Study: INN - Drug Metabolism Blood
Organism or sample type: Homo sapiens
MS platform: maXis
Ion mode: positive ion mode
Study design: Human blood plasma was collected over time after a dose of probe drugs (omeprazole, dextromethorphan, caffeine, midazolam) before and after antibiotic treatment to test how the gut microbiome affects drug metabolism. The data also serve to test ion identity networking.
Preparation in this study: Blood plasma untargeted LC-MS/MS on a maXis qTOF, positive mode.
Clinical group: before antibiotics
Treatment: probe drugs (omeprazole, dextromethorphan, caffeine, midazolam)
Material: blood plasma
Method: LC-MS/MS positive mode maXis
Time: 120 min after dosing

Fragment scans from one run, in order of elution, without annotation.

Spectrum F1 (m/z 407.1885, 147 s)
407.186(100.0)
187.114(12.5)
80.947(11.6)
228.176(10.1)
349.186(9.8)
175.113(9.4)
158.087(9.1)
318.004(9.1)
126.979(8.8)
380.899(8.8)
385.034(8.8)
181.082(8.2)
314.986(8.2)
102.050(7.6)
178.127(7.6)
180.064(7.3)
113.961(7.0)
340.219(5.5)

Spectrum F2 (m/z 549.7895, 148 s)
549.790(100.0)
110.071(19.5)
254.148(6.4)
481.246(4.9)
138.066(4.8)
384.258(4.4)
306.119(4.0)
349.181(4.0)
184.965(3.8)
271.186(3.7)
275.042(3.7)
444.282(3.7)
467.739(3.7)
448.947(3.6)
176.101(3.4)
296.137(3.4)
295.013(3.1)
307.109(3.1)
451.116(3.1)
464.940(3.1)
246.110(3.0)
471.191(3.0)
475.226(3.0)
175.113(2.9)
185.049(2.9)
277.133(2.8)
334.876(2.8)
386.998(2.8)
169.070(2.7)
299.158(2.7)
392.830(2.7)
537.764(2.7)
270.107(2.6)
294.007(2.6)
152.803(2.5)
217.127(2.5)

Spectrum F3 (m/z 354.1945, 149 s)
120.080(100.0)
175.120(32.5)
305.159(23.3)
321.673(22.6)
348.191(18.3)
322.189(15.3)
254.164(14.2)
210.123(13.8)
195.112(12.3)
157.096(12.0)
264.159(10.3)
217.130(9.9)
209.140(8.8)
245.130(8.7)
121.086(7.4)
162.113(7.4)
176.110(6.9)
306.196(5.7)
193.122(5.4)
292.139(5.4)
167.118(5.0)
293.015(5.0)
318.176(4.8)
211.121(4.5)
327.683(4.4)
293.743(4.3)
348.862(4.1)
185.096(4.0)
312.668(4.0)
286.138(3.9)
287.155(3.6)
349.201(3.5)

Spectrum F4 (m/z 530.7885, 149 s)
530.788(100.0)
175.119(8.8)
522.770(5.4)
217.142(4.0)
497.256(3.1)
508.795(2.9)
156.012(2.8)
316.131(2.7)
367.959(2.7)
457.249(2.6)
500.794(2.6)
297.685(2.6)
489.247(2.6)
510.276(2.5)
286.081(2.4)
361.192(2.4)
529.019(2.4)
305.171(2.3)
452.735(2.3)
489.183(2.2)
516.276(2.2)
219.988(2.2)
195.115(2.1)
278.161(2.1)
515.766(2.1)
440.175(2.0)
522.289(2.0)
402.213(2.0)
527.280(1.9)
145.057(1.8)
342.146(1.8)
167.118(1.6)
238.132(1.6)
350.943(1.6)

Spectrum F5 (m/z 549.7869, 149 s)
549.787(100.0)
324.143(12.6)
110.071(11.0)
159.091(11.0)
540.793(9.8)
472.744(6.4)
175.036(6.2)
534.553(5.7)
379.178(5.5)
280.058(5.2)
483.960(5.0)
447.511(4.8)
296.152(4.7)
541.786(4.7)
318.137(4.5)
476.743(4.4)
171.062(4.2)
512.922(4.2)
522.759(4.2)
539.259(4.2)
491.954(4.1)
524.979(4.1)
197.016(4.0)
487.913(3.8)
500.044(3.7)
462.787(3.5)
279.118(3.4)
442.233(3.4)
228.159(3.3)
384.015(3.3)
426.894(3.3)
320.051(3.1)
340.941(3.1)
368.122(3.1)
514.283(3.1)
310.972(3.0)

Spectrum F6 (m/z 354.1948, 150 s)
120.080(100.0)
210.123(48.4)
322.187(45.1)
254.158(40.3)
175.118(28.1)
348.192(17.2)
162.113(16.0)
305.161(14.7)
207.111(13.2)
237.130(12.1)
195.115(12.0)
116.069(11.9)
176.107(11.0)
121.084(9.0)
351.222(8.3)
263.105(7.2)
293.013(6.9)
245.129(6.8)
157.105(6.4)
217.135(6.0)
349.183(6.0)
323.189(5.9)
278.154(5.8)
158.087(5.5)
264.150(5.0)
321.670(4.9)
255.158(4.8)
290.197(4.8)
127.087(4.6)
348.856(4.5)

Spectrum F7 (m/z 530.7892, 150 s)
530.790(100.0)
175.118(11.4)
201.037(4.8)
488.954(4.8)
437.986(4.6)
245.129(4.4)
330.910(4.1)
370.191(4.0)
182.079(3.9)
453.732(3.8)
479.577(3.7)
272.030(3.6)
305.150(3.6)
457.082(3.5)
396.886(3.4)
416.826(3.4)
117.071(3.3)
491.099(3.3)
515.241(3.3)
521.793(3.3)
442.866(3.2)
154.049(3.1)
237.129(3.1)
302.155(3.1)
333.017(3.1)
361.177(3.1)
515.773(3.0)
453.241(2.9)
522.289(2.9)
217.129(2.8)
318.166(2.8)
402.959(2.7)
469.193(2.7)
487.188(2.7)
504.255(2.7)
493.066(2.6)

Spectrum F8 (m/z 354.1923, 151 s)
120.080(100.0)
348.188(24.8)
175.119(24.3)
322.183(23.8)
210.117(21.4)
274.157(16.8)
212.140(16.0)
195.114(15.8)
321.677(15.8)
121.084(15.2)
305.157(14.7)
323.195(13.4)
211.122(12.7)
151.125(12.1)
157.111(11.1)
278.155(10.3)
258.160(10.1)
290.993(10.1)
264.154(9.8)
216.147(9.3)
166.081(9.0)
162.112(8.3)
312.676(8.3)
133.094(8.0)
221.138(7.8)
236.123(7.8)
85.042(7.5)
190.095(7.5)
231.132(7.5)
288.966(7.5)
287.153(7.2)
209.149(7.0)
256.171(7.0)
322.678(7.0)
351.212(7.0)

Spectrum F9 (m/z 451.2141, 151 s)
451.214(100.0)
420.227(17.0)
334.993(15.0)
422.259(11.6)
83.020(11.0)
332.001(10.8)
431.740(10.5)
286.138(10.2)
316.067(8.8)
228.168(8.2)
393.209(8.2)
422.983(7.9)
330.066(7.6)
414.175(6.8)
449.180(6.5)
80.945(5.9)
295.182(5.7)
393.986(5.7)
410.197(5.7)

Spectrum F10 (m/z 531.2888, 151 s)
401.919(100.0)
522.282(88.7)
352.899(79.0)
366.033(71.0)
521.767(71.0)
515.391(69.4)
175.118(66.1)
86.095(59.7)
259.140(59.7)
432.708(59.7)
296.196(58.1)
440.965(58.1)
137.069(51.6)
251.000(50.0)
491.926(48.4)
180.977(45.2)
233.138(45.2)
270.943(43.6)
367.892(43.6)
487.106(43.6)
403.212(40.3)
453.232(35.5)
293.015(32.2)
373.732(29.0)
392.261(25.8)

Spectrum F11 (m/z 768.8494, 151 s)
768.849(100.0)
645.333(21.7)
445.254(13.4)
187.070(11.6)
574.294(11.2)
758.398(9.1)
175.117(9.0)
646.326(7.9)
632.213(6.7)
388.229(5.5)
274.107(5.2)
760.347(4.9)
331.120(4.5)
575.288(3.7)
313.119(3.6)
188.074(3.5)
446.154(3.4)
460.167(3.4)
446.258(3.3)
759.411(3.2)
760.864(3.0)
761.281(2.9)
238.081(2.8)
759.865(2.6)
760.827(2.6)
575.200(2.5)
284.088(2.3)
354.178(2.3)
509.161(2.2)
244.089(2.1)
169.064(2.0)
268.095(2.0)
541.227(2.0)
556.296(2.0)
734.768(2.0)
648.343(2.0)

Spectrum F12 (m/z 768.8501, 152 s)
768.852(100.0)
645.329(14.6)
758.410(13.4)
445.248(11.0)
759.841(9.7)
274.104(7.7)
187.069(7.3)
446.256(6.4)
574.295(6.0)
646.333(5.0)
175.119(4.6)
460.177(4.0)
256.097(3.9)
238.082(3.6)
632.294(3.5)
762.867(3.4)
760.344(3.3)
738.325(3.2)
676.309(3.2)
766.873(3.0)
159.074(2.9)
313.115(2.9)
170.043(2.9)
760.849(2.7)
575.296(2.6)
372.190(2.6)
398.132(2.6)
428.139(2.6)
320.129(2.5)
543.165(2.5)
461.166(2.5)
766.547(2.5)
446.154(2.4)
633.219(2.4)
750.568(2.4)
337.198(2.4)

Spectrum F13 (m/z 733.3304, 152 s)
182.082(100.0)
239.102(72.7)
733.329(69.9)
136.075(53.1)
645.344(43.9)
165.054(41.2)
337.151(27.2)
382.172(26.0)
202.084(21.4)
445.247(19.2)
646.332(18.5)
353.144(18.3)
193.101(17.3)
240.105(15.7)
685.183(14.9)
433.745(14.7)
680.243(14.7)
230.077(14.4)
240.136(14.2)
497.201(14.2)
498.212(13.8)
715.575(13.8)
296.124(13.7)
440.179(13.7)
561.167(13.7)
185.054(13.3)
244.088(12.5)
422.165(12.5)
480.169(12.3)
616.327(11.8)
708.257(11.6)
652.805(11.2)
127.049(10.4)
574.325(10.4)

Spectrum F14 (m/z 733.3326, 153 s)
182.081(100.0)
733.330(94.0)
239.102(45.1)
136.075(35.6)
440.179(28.8)
296.127(19.1)
645.332(17.5)
389.131(15.6)
353.148(15.2)
497.198(13.4)
187.073(11.4)
707.034(11.4)
165.052(10.8)
145.061(10.2)
240.134(10.1)
259.106(9.0)
268.126(9.0)
193.095(8.1)
175.071(8.0)
382.175(7.8)
175.118(7.5)
724.338(7.5)
685.031(7.4)
242.081(7.2)
185.055(7.1)

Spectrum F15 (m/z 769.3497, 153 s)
769.355(100.0)
445.250(71.3)
274.098(45.1)
645.347(38.4)
718.384(35.4)
758.421(33.5)
746.170(29.9)
737.209(28.7)
574.298(27.4)
379.980(26.2)
575.289(25.6)
694.258(25.0)
370.137(24.4)
767.231(24.4)
228.066(23.2)
644.232(23.2)
239.099(22.5)
644.005(21.9)
748.976(21.9)
759.832(21.9)
440.174(21.3)
442.141(20.7)
600.800(20.1)
688.296(20.1)
596.017(19.5)
716.765(19.5)
498.200(18.9)
709.651(18.9)
718.525(18.9)
725.002(18.9)
377.969(18.3)
467.259(18.3)
199.091(17.7)
530.900(17.1)
633.202(17.1)
149.022(16.5)

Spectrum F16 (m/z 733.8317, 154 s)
182.083(100.0)
239.102(82.6)
136.077(54.9)
353.143(28.6)
440.190(27.0)
165.052(25.4)
733.834(24.5)
706.847(23.6)
382.166(21.5)
574.300(21.3)
259.106(21.1)
715.352(18.8)
193.099(16.2)
202.080(16.2)
441.180(15.1)
185.053(14.9)
731.972(14.4)
268.129(14.0)
156.078(13.7)
194.102(13.5)
697.358(13.5)
681.962(13.3)
214.127(12.8)
662.124(12.8)
724.565(12.8)
623.285(12.6)
726.382(12.6)

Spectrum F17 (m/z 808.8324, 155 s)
808.835(100.0)
574.295(19.7)
445.252(17.7)
645.334(12.1)
758.405(8.4)
760.344(7.7)
759.842(7.4)
512.145(6.4)
690.228(6.4)
761.267(5.5)
531.739(5.3)
759.406(5.1)
646.340(5.0)
540.132(4.6)
414.156(4.5)
666.822(4.5)
804.927(4.5)
283.110(4.2)
690.551(4.1)
256.086(4.0)
388.228(3.8)
442.154(3.8)
667.316(3.8)
798.717(3.8)
355.076(3.7)
712.168(3.7)
175.123(3.6)
214.084(3.6)
230.075(3.6)
359.124(3.5)
157.098(3.3)
267.107(3.2)
634.826(3.1)
312.135(3.1)
689.293(3.1)
740.399(3.1)

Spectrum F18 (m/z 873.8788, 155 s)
873.875(100.0)
527.271(18.8)
740.293(14.7)
298.136(14.0)
838.667(13.0)
799.016(11.6)
469.193(11.3)
676.335(11.3)
167.096(10.6)
240.134(10.6)
311.049(10.6)
853.461(10.4)
723.278(10.1)
259.047(9.9)
865.375(9.6)
847.158(9.2)
752.129(8.9)
870.947(8.9)
396.111(8.7)
328.083(8.4)
425.129(8.4)
760.060(8.4)
126.059(8.2)
443.170(8.2)
806.396(8.2)
612.239(8.0)
851.846(8.0)
213.100(7.7)
268.124(7.5)
611.234(7.5)
644.005(7.5)
810.075(7.5)
821.249(7.5)
856.353(7.5)
354.203(7.2)
484.168(7.2)

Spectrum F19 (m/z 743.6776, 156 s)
743.677(100.0)
165.056(11.1)
737.996(10.8)
649.298(8.5)
680.848(8.4)
504.781(8.0)
497.177(7.7)
732.617(6.9)
707.896(6.8)
726.190(6.8)
716.662(6.7)
213.048(6.5)
741.032(6.5)
737.344(6.3)
435.031(5.9)
569.789(5.9)
186.122(5.6)
502.713(5.6)
682.352(5.4)
294.873(5.2)
638.491(5.2)
644.015(5.2)
737.648(5.2)
473.245(5.1)
611.323(5.1)
670.639(5.1)
736.875(5.1)
229.100(5.0)
309.117(5.0)
548.949(5.0)
738.367(5.0)

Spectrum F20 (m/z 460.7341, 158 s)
263.141(100.0)
264.145(29.0)
120.079(19.7)
451.730(18.5)
460.732(16.5)
378.199(13.2)
157.108(10.5)
320.660(9.9)
350.173(9.5)
452.234(8.9)
369.184(8.3)
355.193(7.8)
217.133(6.5)
415.198(6.5)
378.693(5.7)
273.060(4.8)
348.985(4.7)
437.713(4.6)
263.078(4.3)
329.661(4.1)
330.168(3.9)
442.730(3.9)
154.091(3.8)
369.690(3.8)
424.218(3.8)
364.206(3.7)
171.077(3.6)
342.147(3.6)
432.236(3.6)
192.828(3.5)
344.111(3.5)
367.206(3.5)
400.979(3.5)
452.735(3.5)
351.158(3.4)
346.686(3.3)

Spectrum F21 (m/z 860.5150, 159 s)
136.076(100.0)
860.520(50.6)
851.460(41.6)
856.288(36.7)
263.144(35.5)
805.564(35.5)
858.024(31.9)
856.521(30.7)
849.170(30.1)
848.178(29.5)
858.628(29.5)
857.086(27.7)
771.960(25.3)
857.832(24.1)
858.163(24.1)
373.124(23.5)
802.413(23.5)
828.844(22.9)
841.657(22.9)
558.913(22.3)
600.273(22.3)
811.668(22.3)
301.185(21.7)
830.814(21.7)
618.662(20.5)
741.683(20.5)

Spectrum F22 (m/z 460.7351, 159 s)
263.138(100.0)
460.734(16.6)
424.228(16.3)
378.196(15.5)
264.143(13.1)
369.190(10.9)
451.721(9.0)
351.153(7.7)
120.082(5.9)
452.224(5.4)
329.682(5.3)
254.158(5.2)
269.987(5.2)
364.688(5.2)
268.118(4.9)
285.153(4.9)
362.779(4.7)
398.136(4.6)
329.658(4.3)
355.668(4.3)
364.215(4.2)
403.005(4.2)
417.126(4.2)
226.127(4.0)
355.104(4.0)
408.233(3.9)
263.101(3.8)
271.102(3.8)
378.699(3.8)
135.003(3.6)
320.654(3.6)
363.194(3.6)
261.145(3.5)
195.119(3.4)
330.144(3.4)

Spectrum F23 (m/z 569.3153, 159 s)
569.317(100.0)
495.320(17.3)
188.917(16.7)
461.800(15.1)
502.002(14.1)
135.084(13.5)
254.143(13.5)
263.137(13.2)
282.178(12.9)
559.277(12.9)
80.949(12.6)
358.152(12.6)
438.009(12.6)
472.118(12.6)
244.048(12.0)
539.905(12.0)
459.748(11.6)
324.130(11.3)
186.117(11.0)
559.842(10.7)
177.082(10.4)
183.076(10.4)
456.063(10.4)
126.131(10.1)
435.205(10.1)
448.850(10.1)
322.144(9.7)
250.037(9.4)
321.064(9.4)
496.891(9.4)
513.587(9.4)
266.105(8.5)
436.207(8.5)
369.928(8.2)
508.317(8.2)
199.116(7.6)

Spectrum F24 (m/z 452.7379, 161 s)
263.139(100.0)
264.142(22.0)
452.740(16.7)
361.191(13.5)
350.171(12.4)
408.239(12.0)
370.197(10.8)
254.162(9.6)
312.665(8.0)
347.190(6.7)
443.732(6.7)
157.098(5.8)
120.080(5.2)
321.675(4.4)
351.167(4.3)
185.089(4.2)
370.700(4.0)
237.131(3.6)
361.699(3.4)
166.087(3.1)
322.177(3.0)
444.239(2.9)
265.136(2.7)
263.098(2.5)
217.133(2.3)
416.235(2.3)
121.086(2.2)
362.203(2.2)
209.136(2.2)
450.250(2.2)
409.228(2.1)
266.098(2.1)
380.239(2.1)

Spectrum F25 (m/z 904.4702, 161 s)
904.468(100.0)
274.150(9.9)
363.217(9.6)
888.457(9.2)
846.695(8.7)
856.816(8.6)
263.130(7.7)
375.163(7.4)
891.014(7.4)
901.645(7.2)
226.105(7.1)
506.221(7.1)
858.477(7.1)
887.451(7.1)
219.082(6.9)
376.170(6.6)
823.234(6.6)
207.114(6.4)
726.879(6.4)
510.279(6.2)
857.031(6.2)
469.240(5.9)
653.312(5.9)
213.085(5.7)
193.142(5.5)
233.082(5.4)
454.878(5.4)
587.135(5.4)
594.314(5.4)
778.897(5.4)
322.145(5.2)
538.731(5.0)
302.147(4.9)
817.559(4.9)
372.157(4.7)
389.181(4.7)

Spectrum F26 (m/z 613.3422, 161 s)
613.339(100.0)
110.071(38.5)
186.124(38.5)
263.136(21.8)
225.098(18.2)
525.279(16.8)
550.280(16.2)
528.241(15.6)
539.589(15.3)
166.067(14.7)
492.213(13.8)
541.808(13.8)
591.743(13.2)
368.195(12.9)
572.117(12.9)
596.554(12.9)
287.154(12.6)
532.231(12.6)
442.178(12.4)
342.161(11.8)
318.134(11.5)
422.704(11.5)
567.275(11.2)

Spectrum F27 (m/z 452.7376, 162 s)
263.138(100.0)
452.735(23.7)
264.145(17.5)
370.198(12.2)
350.175(9.5)
321.671(7.5)
443.737(6.4)
361.187(5.5)
370.699(5.0)
361.694(4.7)
157.098(3.8)
312.662(3.7)
371.203(3.5)
254.157(3.5)
356.199(3.5)
209.138(3.0)
408.238(3.0)
435.335(2.7)
363.214(2.3)
399.216(2.2)
120.079(2.2)
444.229(2.1)

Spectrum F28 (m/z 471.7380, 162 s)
86.096(100.0)
132.101(91.6)
457.205(70.3)
296.152(69.5)
324.140(55.0)
110.068(51.9)
245.181(49.6)
456.702(45.8)
464.716(35.9)
179.091(34.4)
186.129(33.6)
427.673(32.8)
464.225(31.3)
453.365(30.5)
132.051(28.3)
307.132(27.5)
392.922(27.5)
93.043(26.0)
173.121(26.0)
454.351(24.4)
457.494(24.4)
351.082(23.7)
169.060(22.9)
229.003(22.9)
427.515(22.9)
201.121(22.1)
454.198(21.4)
300.915(20.6)
463.731(19.1)
235.104(18.3)
348.137(18.3)
349.153(18.3)
306.115(17.6)

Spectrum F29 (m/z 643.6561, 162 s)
201.125(100.0)
173.126(68.4)
201.086(49.6)
272.158(45.1)
373.208(42.1)
239.118(38.3)
240.179(36.9)
637.330(36.9)
641.816(36.9)
494.243(36.1)
404.716(35.3)
439.931(33.1)
614.601(33.1)
374.166(32.3)
625.306(30.1)
291.976(29.3)
307.184(29.3)
484.066(29.3)
136.089(28.6)
282.147(28.6)
576.602(27.8)
202.129(26.3)
393.967(26.3)
580.271(26.3)
594.318(25.6)
415.027(24.8)
231.114(24.1)
263.058(24.1)
395.217(24.1)
452.669(24.1)
639.292(24.1)
643.658(24.1)
216.145(22.6)
283.110(22.6)
452.736(22.6)
569.068(22.6)

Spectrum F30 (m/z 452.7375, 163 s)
263.139(100.0)
370.197(15.0)
264.142(14.5)
452.737(12.8)
444.230(8.0)
370.701(7.0)
350.174(5.7)
408.234(5.7)
166.087(5.3)
361.695(4.9)
321.667(4.3)
237.134(4.0)
361.181(3.7)
444.750(3.2)
185.094(3.1)
210.144(3.0)
218.138(2.9)
356.191(2.9)
312.672(2.7)
347.196(2.7)
371.191(2.7)
217.143(2.6)
265.144(2.6)
416.229(2.5)
356.171(2.4)
120.080(2.3)
425.207(2.3)
177.097(2.3)
124.089(2.2)
347.708(2.2)
348.986(2.1)
271.993(2.1)

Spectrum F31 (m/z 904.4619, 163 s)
904.467(100.0)
861.683(16.8)
661.865(15.6)
885.138(15.0)
896.322(14.1)
902.433(13.5)
774.828(12.9)
768.213(11.7)
862.455(11.7)
329.706(11.1)
857.422(11.1)
153.052(10.5)
780.704(10.2)
187.101(9.9)
864.948(9.9)
876.661(9.9)
279.086(9.6)
705.142(9.6)
865.446(9.6)
829.412(9.0)
322.197(8.7)
234.101(8.4)
270.979(8.4)
857.040(8.4)
331.117(8.1)
439.764(8.1)
263.124(7.8)
263.142(7.5)
562.269(7.5)
804.421(7.2)
828.754(7.2)
829.969(7.2)
732.817(6.9)
514.187(6.6)
586.314(6.6)
743.845(6.6)

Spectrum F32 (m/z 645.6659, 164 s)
644.006(100.0)
645.659(11.7)
170.063(10.8)
319.668(9.8)
341.694(9.5)
136.072(8.5)
164.033(8.5)
559.060(8.5)
422.227(8.2)
414.112(7.4)
224.933(7.2)
171.054(6.9)
343.219(6.9)
431.243(6.9)
455.262(6.9)
530.045(6.9)
126.054(6.5)
244.089(6.3)
346.205(6.3)
487.797(6.3)
451.300(5.9)
465.251(5.9)
480.782(5.9)
527.453(5.9)
347.022(5.6)
356.240(5.4)
643.351(5.4)
525.875(5.2)
157.064(5.0)
329.176(5.0)
570.962(5.0)
129.103(4.8)
568.964(4.8)

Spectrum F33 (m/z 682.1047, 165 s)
682.106(100.0)
263.139(35.7)
577.276(25.5)
554.819(24.9)
555.324(19.9)
539.917(19.3)
254.153(17.3)
540.258(17.3)
498.785(14.3)
498.285(14.1)
670.706(13.4)
451.216(12.5)
672.649(12.5)
409.210(12.3)
255.147(11.9)
577.774(11.9)
665.824(11.9)
459.241(11.7)
264.144(11.5)
310.142(11.0)
528.259(10.6)
213.082(10.2)
395.040(9.7)
571.237(9.7)
603.358(9.7)
442.810(9.3)
490.285(8.9)
508.917(8.9)

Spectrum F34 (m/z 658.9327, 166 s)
539.924(100.0)
110.072(26.6)
488.562(25.5)
577.279(19.4)
540.255(18.6)
175.033(17.6)
539.596(17.0)
655.730(17.0)
351.959(16.8)
604.659(16.5)
488.229(14.9)
246.089(14.4)
482.219(14.4)
656.159(14.4)
657.347(14.4)
626.144(14.1)
155.079(13.3)
655.524(12.8)
540.911(12.5)
239.167(12.2)
430.874(12.0)
607.294(12.0)
86.096(11.7)
656.264(11.7)
604.329(11.2)
201.071(10.6)
655.945(10.6)
217.096(10.4)
540.587(10.4)
585.648(10.4)
397.174(10.1)
436.243(10.1)
605.785(9.8)

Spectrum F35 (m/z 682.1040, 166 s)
682.107(100.0)
368.107(39.0)
539.923(33.1)
322.146(20.3)
540.590(19.3)
666.481(16.7)
415.188(16.4)
555.809(16.1)
540.262(15.7)
264.143(14.8)
554.823(14.8)
118.065(13.4)
395.251(13.1)
605.806(12.8)
679.146(12.8)
127.085(12.5)
181.094(12.5)
622.057(12.5)
482.261(11.8)
399.228(11.5)
460.223(11.5)
519.948(11.5)
528.733(11.5)
529.898(11.5)
194.127(11.1)
310.137(11.1)
362.979(11.1)
484.674(11.1)
413.174(10.8)
454.201(10.8)
595.793(10.8)
166.083(10.5)
182.027(10.5)
562.878(10.5)
600.347(10.5)
217.129(10.2)

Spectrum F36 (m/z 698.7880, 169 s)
177.087(100.0)
644.006(67.9)
120.081(53.2)
382.175(28.4)
654.263(26.4)
240.134(24.4)
324.156(23.1)
480.175(22.1)
655.262(20.7)
272.168(20.4)
528.260(20.4)
654.752(15.7)
427.154(15.1)
692.286(14.7)
497.206(14.1)
645.264(14.1)
681.280(14.1)
235.117(13.7)
695.025(13.7)
345.140(13.4)
359.117(13.4)
611.755(13.4)
470.923(13.0)
611.252(13.0)
632.747(13.0)
690.266(12.7)
166.082(12.4)
80.946(12.0)
132.989(12.0)
672.781(12.0)
674.061(12.0)
226.955(11.7)
527.184(11.7)
536.776(11.7)
646.268(11.7)
169.097(11.4)

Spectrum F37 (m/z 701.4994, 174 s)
644.008(100.0)
120.078(13.2)
420.136(11.6)
485.346(11.6)
275.092(10.2)
515.335(9.7)
663.648(9.7)
699.325(9.7)
314.955(9.1)
629.523(9.1)
701.500(9.1)
171.111(8.9)
546.049(8.6)
596.790(8.1)
83.020(7.8)
376.981(7.8)
644.972(7.8)
225.128(7.3)
455.934(7.3)
264.906(7.0)
644.376(7.0)
688.336(7.0)
323.852(6.5)
679.344(6.5)
374.968(6.2)
681.953(6.2)
268.963(5.6)
485.231(5.6)
566.753(5.4)
643.902(5.4)
597.162(4.6)
645.019(4.6)
382.133(4.3)

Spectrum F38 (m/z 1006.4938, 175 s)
1006.485(100.0)
263.138(27.9)
731.840(23.8)
464.221(20.9)
808.869(20.6)
1001.385(16.2)
957.506(12.9)
587.280(12.6)
608.915(11.2)
601.286(10.6)
829.389(10.6)
410.210(10.3)
740.352(10.3)
814.771(10.3)
839.782(10.3)
850.116(10.0)
410.897(9.7)
527.760(9.7)
860.295(9.7)
492.207(9.4)
806.611(9.4)
911.135(9.4)
354.885(9.1)
892.162(9.1)
966.803(9.1)
252.131(8.8)
546.007(8.8)
549.306(8.8)
646.348(8.8)
788.077(8.8)
792.373(8.8)
894.323(8.8)
809.867(8.5)
828.713(8.5)
477.062(8.2)
733.078(7.9)

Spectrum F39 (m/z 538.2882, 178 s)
505.782(100.0)
311.136(93.8)
535.263(91.7)
515.077(85.5)
502.261(83.4)
80.948(79.2)
134.998(77.1)
133.083(62.5)
426.837(62.5)
481.956(62.5)
203.100(60.4)
388.997(56.3)
416.935(56.3)
408.845(50.0)
438.984(50.0)
375.874(48.0)
336.924(43.8)
476.889(39.6)

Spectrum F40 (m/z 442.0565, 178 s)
182.063(100.0)
282.117(10.9)
151.104(10.0)
149.068(9.7)
363.107(9.5)
297.146(9.3)
287.161(9.1)
341.088(8.6)
362.120(7.8)
350.061(7.7)
412.006(7.7)
183.066(7.3)
99.986(6.4)
328.109(6.4)
380.885(6.2)
249.124(5.8)
289.091(5.8)
238.980(5.7)
291.025(5.7)
400.471(5.7)
260.907(5.5)
376.030(5.5)
320.101(5.3)
301.007(5.1)
184.066(4.6)
309.165(4.6)
362.081(4.6)
233.064(4.4)
321.228(4.2)
338.010(4.2)
383.034(4.2)
235.093(3.8)
383.988(3.6)
340.892(3.5)
313.060(3.1)
